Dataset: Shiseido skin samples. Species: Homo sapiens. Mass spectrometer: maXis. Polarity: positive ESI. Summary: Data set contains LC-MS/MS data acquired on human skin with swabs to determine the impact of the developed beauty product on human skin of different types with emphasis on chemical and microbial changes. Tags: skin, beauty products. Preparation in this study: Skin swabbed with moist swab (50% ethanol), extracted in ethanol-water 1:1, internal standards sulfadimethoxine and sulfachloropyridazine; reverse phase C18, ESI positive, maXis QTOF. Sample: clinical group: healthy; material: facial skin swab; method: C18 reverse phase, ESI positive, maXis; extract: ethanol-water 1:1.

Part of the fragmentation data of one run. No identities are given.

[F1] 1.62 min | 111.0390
88.027	37
90.525	31
97.988	15
99.014	45
99.532	100

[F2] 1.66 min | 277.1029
100.993	6
216.935	5
218.010	13
230.929	3
234.950	15
237.066	4
248.928	3
252.956	3
257.965	4
258.048	5
258.961	5
277.103	100

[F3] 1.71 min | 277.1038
110.104	10
144.064	11
145.015	9
170.065	11
172.057	8
190.078	8
194.906	9
194.993	6
198.929	10
212.923	10
219.053	14
219.115	7
234.956	19
236.860	9
248.943	10
252.963	8
257.245	6
257.945	15
257.967	9
277.104	100

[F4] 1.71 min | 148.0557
88.956	29
101.076	5
102.973	38
105.047	11
114.043	27
117.041	28
130.025	30
139.053	100
139.148	8
148.058	34

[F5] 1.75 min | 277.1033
109.025	4
144.067	4
148.051	7
165.027	4
189.035	3
191.058	5
207.053	4
250.932	3
252.977	6
254.939	4
257.247	4
275.121	6
277.104	100

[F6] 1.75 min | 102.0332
84.958	100
85.266	14
88.023	33
99.531	28

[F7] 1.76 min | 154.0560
107.994	12
118.949	15
125.003	19
131.970	9
132.048	11
132.104	5
135.945	11
154.058	100

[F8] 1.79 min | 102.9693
79.019	32
84.961	100
88.022	35
88.119	15
99.025	22
102.969	22

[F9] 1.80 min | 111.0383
87.005	50
97.026	52
98.887	10
99.012	100
99.055	11
100.007	7
101.043	13

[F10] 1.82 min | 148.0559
84.959	8
96.034	16
117.049	12
120.978	9
126.041	21
131.104	13
137.061	15
139.049	95
140.900	4
145.018	12
148.057	100

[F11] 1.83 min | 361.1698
128.087	17
159.085	13
185.018	8
193.065	8
207.028	13
212.088	10
220.061	9
225.157	3
228.057	11
232.969	3
239.145	3
256.115	14
263.122	11
264.264	4
271.147	18
287.072	8
290.111	3
290.143	12
301.135	6
302.120	36
303.135	11
315.103	6
315.144	9
342.987	13
343.228	13
345.134	10
361.173	100

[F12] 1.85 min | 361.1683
98.065	7
182.069	14
194.087	7
204.089	6
211.105	5
213.092	7
227.099	6
228.901	2
230.106	6
250.080	7
255.093	11
269.254	7
272.123	6
289.144	7
295.119	5
302.109	9
302.139	5
303.146	7
305.164	5
305.229	3
315.143	3
320.873	13
320.930	2
327.116	8
339.890	8
342.074	5
345.128	9
349.886	2
356.916	7
358.067	5
359.254	8
361.170	100

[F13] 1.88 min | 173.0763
112.072	8
140.049	9
151.986	10
173.079	100

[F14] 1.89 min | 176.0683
106.070	23
106.991	36
113.962	21
116.976	14
119.033	20
125.002	35
126.040	29
136.079	21
138.947	14
154.059	45
156.967	30
156.987	19
157.989	20
158.077	10
159.005	18
163.022	18
176.068	100

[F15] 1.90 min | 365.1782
89.058	8
146.067	2
151.093	8
215.018	4
239.231	8
283.022	6
285.930	7
303.138	8
304.147	7
337.904	6
361.163	4
365.176	100

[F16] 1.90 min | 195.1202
89.057	37
176.069	50
176.802	7
176.981	100
179.087	34
195.119	36

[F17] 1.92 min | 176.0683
116.972	1
119.004	7
123.038	6
125.001	6
132.039	8
134.994	5
136.076	6
141.960	4
154.054	14
156.958	6
158.004	15
158.969	14
167.034	5
176.070	100

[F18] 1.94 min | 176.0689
130.967	1
131.033	6
148.073	7
154.056	24
157.976	5
158.967	14
159.108	4
163.025	5
176.069	100

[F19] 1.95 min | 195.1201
139.122	11
157.000	19
158.970	37
159.180	5
165.994	6
167.031	9
174.985	11
175.010	19
176.980	100
179.091	11
195.124	54

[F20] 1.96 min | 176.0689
113.025	6
118.057	6
122.106	4
125.002	10
125.983	3
140.080	6
152.998	3
153.952	4
154.059	14
158.124	3
158.968	3
159.970	6
163.029	5
167.060	2
176.070	100

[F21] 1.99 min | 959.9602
270.947	47
364.870	12
368.409	12
476.385	76
508.007	42
581.042	43
614.845	34
620.666	90
641.791	74
687.979	29
690.519	20
693.525	24
706.261	53
715.666	42
817.915	100
928.022	12
951.007	47
955.094	15
957.991	48
958.367	41

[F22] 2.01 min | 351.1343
101.062	22
195.090	34
209.070	26
215.021	25
219.053	28
227.181	16
237.071	23
239.024	11
241.080	7
263.078	29
275.135	29
276.116	19
290.052	25
296.862	14
301.070	14
307.105	100
323.774	16
332.029	19
333.028	25
333.353	6
334.036	25
334.117	7
349.061	20
349.183	24

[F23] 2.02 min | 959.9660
287.089	30
305.044	18
315.942	29
430.457	20
463.418	5
602.934	19
616.853	24
620.274	34
633.885	15
635.466	9
647.955	28
652.168	17
676.651	15
693.819	18
739.526	35
778.248	42
779.513	24
788.008	17
789.999	14
793.677	29
821.835	10
834.331	29
835.582	24
877.646	14
940.984	24
941.998	20
957.992	22
958.067	9
959.968	100

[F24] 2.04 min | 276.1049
138.059	60
139.049	52
144.068	89
145.070	100
157.081	54
166.047	38
170.140	38
186.069	80
187.069	31
188.086	33
206.084	6
210.073	21
230.926	29
231.112	22
234.947	26
237.071	34
248.953	29
252.964	58
257.154	22
259.059	13
259.297	9
260.143	33

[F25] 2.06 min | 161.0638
98.972	1
100.992	1
102.970	1
104.031	4
108.955	1
115.005	1
117.036	1
119.003	2
125.962	1
126.045	5
137.007	1
139.049	15
143.997	1
144.143	1
148.058	3
155.026	1
161.064	100

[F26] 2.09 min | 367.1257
189.042	6
207.054	4
208.064	2
233.069	15
234.072	2
251.077	7
277.099	13
278.099	3
295.111	2
321.122	100
322.125	8
367.127	3

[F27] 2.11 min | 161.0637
84.960	2
95.027	1
100.993	1
102.968	1
115.004	1
115.071	1
117.042	3
126.044	6
135.049	1
139.051	14
141.048	1
143.996	1
145.018	1
148.055	5
149.071	1
152.061	1
157.020	1
161.065	100

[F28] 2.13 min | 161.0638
100.989	1
104.029	1
113.035	1
117.037	1
119.002	1
125.988	1
126.043	3
137.016	1
139.050	18
145.020	1
148.054	3
161.064	100

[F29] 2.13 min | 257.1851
95.086	10
141.090	3
151.063	8
158.124	17
161.066	13
170.091	3
184.071	4
207.018	2
209.115	4
216.937	4
216.984	4
234.062	5
239.125	6
239.162	4
252.951	4
257.186	100

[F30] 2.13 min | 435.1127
135.052	3
153.076	5
154.077	7
189.041	11
203.052	3
207.045	2
216.056	2
233.070	13
234.069	2
251.078	9
253.068	4
259.092	3
260.080	2
260.093	2
277.097	21
278.095	7
279.104	2
283.170	9
293.081	3
295.114	4
295.160	4
305.143	9
305.200	3
306.139	3
307.138	4
316.833	3
321.122	100
321.176	2
322.126	14
323.121	3
331.199	2
343.099	3
380.885	4
388.873	2
435.116	54

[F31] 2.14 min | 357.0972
75.061	4
101.060	2
133.088	4
140.015	2
145.065	2
163.026	7
181.036	3
187.002	2
189.040	10
195.116	4
203.060	2
205.066	3
207.057	2
207.119	3
231.052	3
233.067	15
249.050	2
250.962	3
251.083	11
251.110	3
251.179	3
277.098	9
279.091	2
283.175	15
284.177	3
285.174	3
290.897	3
291.120	2
291.898	3
295.117	3
297.115	3
312.049	3
321.120	100
321.270	3
322.122	8
357.096	13

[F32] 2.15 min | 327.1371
89.057	28
119.025	18
120.083	16
138.066	18
175.063	15
185.075	16
193.063	38
207.175	16
213.914	15
227.028	14
227.199	15
239.138	9
245.067	13
251.086	13
251.123	18
264.918	7
265.118	16
266.922	19
281.163	7
283.183	16
304.197	10
305.084	20
307.134	100
308.134	13
311.198	9
312.139	11
327.141	34

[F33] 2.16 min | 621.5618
161.064	18
274.937	62
295.067	65
315.855	71
331.949	64
350.863	50
350.975	69
352.941	65
363.953	55
378.820	37
399.772	97
411.975	45
412.946	90
413.987	73
414.968	55
417.107	43
424.831	48
426.184	14
430.405	16
446.243	44
448.954	98
475.994	34
490.929	49
490.987	21
495.813	100
512.829	15
539.980	80
540.023	17
546.781	62
548.764	82
562.764	54
565.771	42
576.893	24
601.150	86
619.445	65

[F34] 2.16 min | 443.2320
114.053	14
137.055	9
138.100	12
159.032	10
216.047	6
219.058	22
230.162	9
233.072	6
263.078	10
284.926	7
288.069	10
297.066	12
297.215	10
307.113	19
307.161	7
311.048	13
314.876	11
335.096	10
351.134	35
357.938	6
358.767	7
358.958	9
368.899	15
377.272	4
378.928	6
383.063	11
385.882	16
394.158	17
395.156	100
396.157	17
396.188	12
399.158	9
423.220	6
423.502	14
431.428	16
441.362	8

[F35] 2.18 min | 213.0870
84.958	22
116.927	12
126.153	3
160.051	29
176.982	19
188.975	22
190.007	30
194.944	67
195.069	25
195.125	56
196.042	29
202.060	29
213.086	100

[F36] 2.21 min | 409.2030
101.063	11
118.084	8
152.032	10
179.066	6
184.133	12
185.087	13
198.118	8
248.939	5
266.847	4
275.182	6
281.141	9
286.821	9
300.040	9
314.858	6
315.141	6
319.106	9
321.854	7
332.842	11
346.858	8
350.168	7
351.073	5
362.845	9
364.158	7
365.175	12
366.176	4
367.189	6
367.910	12
375.856	14
388.886	6
390.166	3
390.208	8
401.174	8
409.202	100

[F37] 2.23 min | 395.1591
167.034	5
171.036	6
181.040	8
183.119	6
187.133	10
191.117	9
193.035	12
219.050	15
220.072	9
227.985	7
230.042	6
255.068	4
262.987	2
263.076	7
263.158	8
273.065	10
281.099	10
306.022	6
328.832	8
349.214	4
349.350	10
351.155	6
354.909	6
356.907	11
361.955	8
373.162	7
375.144	3
378.868	9
388.132	7
393.016	7
393.201	4
395.164	100

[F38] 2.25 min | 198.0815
119.007	3
123.115	3
145.055	11
152.055	6
154.056	15
157.045	1
158.109	2
174.969	4
174.983	4
175.980	5
176.069	7
180.106	5
181.107	3
192.965	1
198.083	100

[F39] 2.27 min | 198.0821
112.989	11
132.043	13
145.018	11
145.053	19
152.055	13
167.061	21
174.965	11
192.981	11
194.992	8
198.082	100

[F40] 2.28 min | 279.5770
117.093	14
121.033	14
152.051	10
153.018	17
158.968	16
161.062	13
167.087	9
168.076	11
170.994	11
172.049	11
178.042	10
183.064	23
184.078	11
185.079	73
186.091	15
189.004	13
194.051	11
194.996	10
203.021	11
208.049	18
219.000	17
219.075	9
219.100	10
223.058	9
223.101	13
231.925	10
243.016	14
248.192	10
251.023	17
259.071	51
261.023	13
264.992	19
268.071	100
269.062	13
277.040	15
277.072	81
